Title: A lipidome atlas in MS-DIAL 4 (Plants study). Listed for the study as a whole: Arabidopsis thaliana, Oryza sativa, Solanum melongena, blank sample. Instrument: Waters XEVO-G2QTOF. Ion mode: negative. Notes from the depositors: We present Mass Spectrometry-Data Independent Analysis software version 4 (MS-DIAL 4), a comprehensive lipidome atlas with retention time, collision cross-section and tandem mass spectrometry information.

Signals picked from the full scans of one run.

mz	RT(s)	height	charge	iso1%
297.8716	108	4.6e2	-	-
259.8182	108	4.4e2	-	-
123.0567	108	2.6e2	-	-
578.3176	109	5.5e2	-	-
586.2098	109	2.9e2	-	-
608.3325	109	2.9e2	-	-
206.9711	109	2.9e2	-	-
146.9300	109	3.3e2	-	-
401.9323	109	3.2e2	-	-
200.8573	110	3.4e2	-	-
102.9323	110	3.0e2	-	-
99.9263	110	2.6e2	-	-
769.4451	111	5.6e2	1	56
221.8432	111	7.2e2	-	-
116.9296	111	4.2e2	-	-
787.4417	111	3.8e2	-	-
401.9220	111	2.6e2	-	-
322.7120	111	2.5e2	-	-
145.9291	111	2.8e2	-	-
297.8685	112	2.8e2	-	-
263.8885	112	2.7e2	-	-
146.9402	112	2.5e2	-	-
351.0752	112	3.4e2	1	37
839.3892	112	2.7e2	-	-
137.0098	112	2.5e2	-	-
671.4648	112	4.3e2	1	32
556.3276	112	3.8e2	-	-
784.4221	113	3.5e2	-	-
160.8405	113	2.5e2	-	-
558.3269	113	2.4e2	-	-
767.4328	113	5.6e2	-	-
187.9407	113	2.5e2	-	-
695.4751	113	3.9e2	-	-
297.8745	113	3.8e2	-	-
255.8243	113	7.4e2	-	-
785.4332	113	2.6e2	-	-
680.3268	114	5.0e2	-	-
618.3226	114	3.4e2	-	-
142.8830	114	3.1e2	-	-
449.2642	114	4.9e2	-	-
